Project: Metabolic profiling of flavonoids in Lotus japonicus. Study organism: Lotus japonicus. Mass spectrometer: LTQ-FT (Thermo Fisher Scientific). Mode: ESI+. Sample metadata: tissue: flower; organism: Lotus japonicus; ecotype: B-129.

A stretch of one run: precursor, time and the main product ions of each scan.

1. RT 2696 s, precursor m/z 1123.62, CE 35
|Ion m/z|abundance|
|---|---|
|863.57|35|
|994.63|79|
|995.60|43|
|1037.63|36|
|1038.74|23|
|1065.59|999|
|1066.59|658|
|1067.67|188|
|1095.67|37|
|1105.66|245|
|1106.68|143|
|1107.74|66|

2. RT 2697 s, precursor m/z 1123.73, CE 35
|Ion m/z|abundance|
|---|---|
|863.37|25|
|994.59|66|
|995.58|35|
|1037.67|33|
|1038.66|21|
|1065.67|999|
|1066.62|635|
|1067.65|231|
|1095.67|34|
|1096.66|26|
|1105.67|239|
|1106.68|151|
|1107.71|49|

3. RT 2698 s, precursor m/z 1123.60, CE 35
|Ion m/z|abundance|
|---|---|
|863.58|27|
|898.57|20|
|994.54|77|
|995.58|49|
|1037.69|30|
|1038.77|28|
|1065.63|999|
|1066.66|581|
|1067.77|183|
|1095.61|27|
|1096.79|23|
|1105.67|220|
|1106.65|133|
|1107.80|45|

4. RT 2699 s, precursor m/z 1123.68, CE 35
|Ion m/z|abundance|
|---|---|
|863.49|24|
|994.68|48|
|995.70|47|
|1037.62|48|
|1038.62|26|
|1065.58|999|
|1066.60|607|
|1067.68|205|
|1095.61|28|
|1105.64|219|
|1106.67|147|
|1107.76|59|

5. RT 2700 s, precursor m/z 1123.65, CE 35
|Ion m/z|abundance|
|---|---|
|863.38|25|
|994.63|75|
|995.61|54|
|1037.60|38|
|1038.56|27|
|1065.58|999|
|1066.64|647|
|1067.68|183|
|1095.55|22|
|1105.66|262|
|1106.67|149|
|1107.66|54|

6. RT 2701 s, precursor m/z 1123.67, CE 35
|Ion m/z|abundance|
|---|---|
|863.41|28|
|994.55|75|
|995.57|47|
|1037.57|36|
|1038.69|28|
|1065.64|999|
|1066.66|626|
|1067.66|212|
|1095.70|40|
|1105.64|247|
|1106.70|160|
|1107.79|53|

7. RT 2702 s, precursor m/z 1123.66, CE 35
|Ion m/z|abundance|
|---|---|
|863.47|26|
|994.61|63|
|995.66|48|
|1037.58|44|
|1038.63|29|
|1065.62|999|
|1066.66|534|
|1067.73|185|
|1095.62|44|
|1105.68|213|
|1106.68|144|
|1107.75|48|

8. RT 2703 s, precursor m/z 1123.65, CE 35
|Ion m/z|abundance|
|---|---|
|863.49|22|
|994.58|71|
|995.63|34|
|1037.64|35|
|1038.70|22|
|1065.59|999|
|1066.62|628|
|1067.73|185|
|1095.62|40|
|1105.65|210|
|1106.71|148|
|1107.67|42|

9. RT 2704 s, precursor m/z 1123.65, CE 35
|Ion m/z|abundance|
|---|---|
|863.42|34|
|864.47|24|
|994.56|63|
|995.60|52|
|1037.58|34|
|1038.60|24|
|1065.63|999|
|1066.66|584|
|1067.72|216|
|1095.61|36|
|1096.69|34|
|1105.65|243|
|1106.69|152|
|1107.69|46|

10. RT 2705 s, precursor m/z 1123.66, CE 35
|Ion m/z|abundance|
|---|---|
|863.43|23|
|994.60|68|
|995.64|48|
|1037.68|33|
|1038.63|25|
|1065.61|999|
|1066.65|632|
|1067.72|178|
|1095.58|41|
|1096.68|24|
|1105.63|246|
|1106.67|145|
|1107.68|47|

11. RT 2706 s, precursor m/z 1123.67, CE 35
|Ion m/z|abundance|
|---|---|
|863.54|25|
|994.55|54|
|995.69|49|
|1037.60|48|
|1038.56|29|
|1065.64|999|
|1066.64|593|
|1067.65|179|
|1095.61|29|
|1096.87|30|
|1105.67|247|
|1106.61|151|
|1107.81|66|

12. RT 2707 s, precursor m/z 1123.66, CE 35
|Ion m/z|abundance|
|---|---|
|863.53|22|
|898.62|25|
|994.55|85|
|995.67|40|
|1037.69|27|
|1065.58|999|
|1066.64|685|
|1067.64|214|
|1095.52|31|
|1096.69|21|
|1105.61|239|
|1106.65|161|
|1107.64|58|

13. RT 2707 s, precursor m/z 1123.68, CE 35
|Ion m/z|abundance|
|---|---|
|863.49|28|
|994.65|58|
|995.65|48|
|1037.64|35|
|1038.54|22|
|1065.67|999|
|1066.61|562|
|1067.66|184|
|1095.70|31|
|1105.65|222|
|1106.69|160|
|1107.70|46|

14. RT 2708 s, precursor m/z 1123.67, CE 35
|Ion m/z|abundance|
|---|---|
|863.51|29|
|898.66|21|
|994.58|74|
|995.57|47|
|1037.66|34|
|1038.64|23|
|1065.59|999|
|1066.68|629|
|1067.67|185|
|1095.67|29|
|1096.69|26|
|1105.67|245|
|1106.73|156|
|1107.75|39|

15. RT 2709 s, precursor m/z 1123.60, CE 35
|Ion m/z|abundance|
|---|---|
|863.55|25|
|994.57|69|
|995.63|46|
|1037.58|35|
|1038.73|31|
|1065.64|999|
|1066.62|599|
|1067.68|171|
|1095.69|32|
|1105.63|228|
|1106.68|163|
|1107.63|34|

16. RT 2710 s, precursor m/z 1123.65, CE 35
|Ion m/z|abundance|
|---|---|
|898.53|20|
|994.59|55|
|995.61|53|
|1037.72|45|
|1038.60|24|
|1065.64|999|
|1066.67|576|
|1067.63|170|
|1095.76|42|
|1105.62|206|
|1106.61|136|
|1107.64|43|

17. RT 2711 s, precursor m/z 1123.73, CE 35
|Ion m/z|abundance|
|---|---|
|863.43|22|
|898.65|21|
|994.61|75|
|995.63|45|
|1037.67|36|
|1038.66|28|
|1065.66|999|
|1066.64|605|
|1067.59|197|
|1095.64|35|
|1105.69|229|
|1106.67|159|
|1107.75|49|

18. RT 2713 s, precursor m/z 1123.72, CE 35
|Ion m/z|abundance|
|---|---|
|863.36|23|
|994.57|59|
|995.61|36|
|1037.64|30|
|1038.63|28|
|1065.61|999|
|1066.65|585|
|1067.64|155|
|1095.63|34|
|1096.66|20|
|1105.63|191|
|1106.62|160|
|1107.69|59|

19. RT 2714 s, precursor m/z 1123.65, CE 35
|Ion m/z|abundance|
|---|---|
|863.40|21|
|994.65|83|
|995.65|40|
|1037.66|49|
|1038.56|27|
|1065.62|999|
|1066.60|643|
|1067.70|186|
|1095.61|43|
|1096.63|23|
|1105.62|243|
|1106.66|155|
|1107.68|42|

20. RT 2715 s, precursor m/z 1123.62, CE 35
|Ion m/z|abundance|
|---|---|
|863.39|23|
|994.55|76|
|995.66|50|
|1037.52|40|
|1038.68|23|
|1065.60|999|
|1066.58|591|
|1067.65|165|
|1095.61|42|
|1096.66|35|
|1105.60|264|
|1106.67|145|
|1107.65|52|

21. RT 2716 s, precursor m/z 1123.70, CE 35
|Ion m/z|abundance|
|---|---|
|863.43|27|
|898.63|20|
|994.61|75|
|995.62|35|
|1037.66|31|
|1038.64|23|
|1065.63|999|
|1066.64|615|
|1067.65|182|
|1095.63|37|
|1105.67|246|
|1106.67|150|
|1107.79|56|

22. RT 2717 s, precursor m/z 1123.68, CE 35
|Ion m/z|abundance|
|---|---|
|863.38|20|
|994.62|75|
|995.63|42|
|1037.63|35|
|1038.78|22|
|1065.60|999|
|1066.66|615|
|1067.67|172|
|1095.60|38|
|1096.68|27|
|1105.67|231|
|1106.70|153|
|1107.70|59|

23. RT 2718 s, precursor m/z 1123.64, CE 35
|Ion m/z|abundance|
|---|---|
|863.31|28|
|994.63|71|
|995.58|45|
|1037.61|36|
|1038.63|26|
|1065.66|999|
|1066.65|612|
|1067.63|181|
|1095.63|40|
|1096.67|26|
|1105.68|240|
|1106.65|141|
|1107.74|56|

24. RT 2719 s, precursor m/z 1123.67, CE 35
|Ion m/z|abundance|
|---|---|
|863.47|30|
|994.58|82|
|995.65|41|
|1037.56|26|
|1038.64|30|
|1065.67|999|
|1066.64|645|
|1067.69|188|
|1095.62|28|
|1096.64|28|
|1105.69|253|
|1106.65|172|
|1107.73|57|

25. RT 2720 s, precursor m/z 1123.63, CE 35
|Ion m/z|abundance|
|---|---|
|994.55|64|
|995.60|51|
|1037.54|30|
|1038.67|25|
|1065.59|999|
|1066.61|629|
|1067.66|177|
|1095.63|40|
|1105.64|243|
|1106.69|140|
|1107.79|38|

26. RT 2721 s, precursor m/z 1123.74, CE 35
|Ion m/z|abundance|
|---|---|
|994.58|58|
|995.67|55|
|1037.61|41|
|1038.64|25|
|1065.60|999|
|1066.66|575|
|1067.61|199|
|1095.56|25|
|1096.66|22|
|1105.64|220|
|1106.68|120|
|1107.76|47|

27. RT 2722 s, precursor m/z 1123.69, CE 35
|Ion m/z|abundance|
|---|---|
|863.35|32|
|994.52|74|
|995.55|46|
|1037.59|39|
|1038.71|34|
|1065.60|999|
|1066.65|643|
|1067.69|178|
|1095.63|33|
|1096.69|35|
|1105.60|241|
|1106.66|165|
|1107.61|56|

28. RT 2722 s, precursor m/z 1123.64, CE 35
|Ion m/z|abundance|
|---|---|
|863.41|22|
|994.54|70|
|995.59|51|
|1037.64|33|
|1038.62|28|
|1065.65|999|
|1066.64|578|
|1067.71|184|
|1095.66|33|
|1105.65|244|
|1106.60|140|
|1107.66|47|

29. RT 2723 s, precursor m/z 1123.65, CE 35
|Ion m/z|abundance|
|---|---|
|863.47|22|
|994.63|68|
|995.58|37|
|1037.60|43|
|1038.64|23|
|1065.68|999|
|1066.62|592|
|1067.63|195|
|1095.64|31|
|1105.66|207|
|1106.68|155|
|1107.60|45|

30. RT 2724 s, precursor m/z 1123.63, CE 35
|Ion m/z|abundance|
|---|---|
|863.40|30|
|898.57|22|
|994.57|71|
|995.67|41|
|1037.76|39|
|1065.63|999|
|1066.65|615|
|1067.76|179|
|1095.63|25|
|1105.72|249|
|1106.72|139|
|1107.71|45|

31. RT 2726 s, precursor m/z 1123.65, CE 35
|Ion m/z|abundance|
|---|---|
|863.47|26|
|994.66|84|
|995.61|47|
|1037.56|36|
|1038.56|25|
|1065.58|999|
|1066.62|608|
|1067.71|182|
|1095.56|36|
|1096.65|24|
|1105.63|221|
|1106.66|173|
|1107.66|58|

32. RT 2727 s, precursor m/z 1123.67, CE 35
|Ion m/z|abundance|
|---|---|
|863.41|28|
|994.57|59|
|995.58|45|
|1037.58|43|
|1038.54|21|
|1065.59|999|
|1066.68|638|
|1067.67|180|
|1095.64|37|
|1096.64|24|
|1105.65|241|
|1106.72|154|
|1107.76|47|

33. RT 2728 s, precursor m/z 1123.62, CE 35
|Ion m/z|abundance|
|---|---|
|863.40|27|
|994.54|59|
|995.56|41|
|1037.67|39|
|1038.65|25|
|1065.63|999|
|1066.66|587|
|1067.67|179|
|1095.59|37|
|1096.60|25|
|1105.69|256|
|1106.67|172|
|1107.64|63|

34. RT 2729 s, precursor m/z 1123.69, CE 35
|Ion m/z|abundance|
|---|---|
|863.39|31|
|994.65|80|
|995.75|40|
|1037.62|47|
|1038.60|28|
|1065.60|999|
|1066.61|687|
|1067.72|214|
|1095.72|29|
|1105.58|230|
|1106.63|155|
|1107.72|56|

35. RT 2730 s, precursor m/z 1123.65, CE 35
|Ion m/z|abundance|
|---|---|
|863.48|24|
|994.57|66|
|995.57|47|
|1037.72|31|
|1038.58|27|
|1065.67|999|
|1066.62|634|
|1067.70|183|
|1095.60|41|
|1096.63|33|
|1105.64|220|
|1106.58|145|
|1107.71|48|

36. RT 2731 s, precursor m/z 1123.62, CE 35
|Ion m/z|abundance|
|---|---|
|898.64|23|
|994.62|71|
|995.62|48|
|1037.60|36|
|1038.57|24|
|1065.64|999|
|1066.64|622|
|1067.64|190|
|1095.59|38|
|1105.60|252|
|1106.68|160|
|1107.74|58|

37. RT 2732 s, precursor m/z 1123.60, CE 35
|Ion m/z|abundance|
|---|---|
|994.55|90|
|995.59|47|
|1037.57|32|
|1065.65|999|
|1066.68|574|
|1067.65|134|
|1095.53|31|
|1096.70|28|
|1105.72|246|
|1106.72|144|
|1107.78|41|

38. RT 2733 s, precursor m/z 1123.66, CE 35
|Ion m/z|abundance|
|---|---|
|863.46|29|
|994.57|85|
|995.67|39|
|1037.64|37|
|1038.55|33|
|1065.65|999|
|1066.67|647|
|1067.71|186|
|1095.61|29|
|1096.61|24|
|1105.62|237|
|1106.69|183|
|1107.76|54|

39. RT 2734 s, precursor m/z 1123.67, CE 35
|Ion m/z|abundance|
|---|---|
|863.54|21|
|994.60|64|
|995.58|41|
|1037.62|32|
|1038.64|22|
|1065.65|999|
|1066.65|607|
|1067.73|186|
|1095.69|33|
|1105.65|227|
|1106.70|146|
|1107.68|38|

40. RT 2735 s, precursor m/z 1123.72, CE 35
|Ion m/z|abundance|
|---|---|
|863.54|28|
|864.54|23|
|898.63|22|
|994.60|69|
|995.63|38|
|1037.73|23|
|1038.66|22|
|1065.64|999|
|1066.64|675|
|1067.67|188|
|1095.66|39|
|1096.72|26|
|1105.71|239|
|1106.73|137|
|1107.80|58|
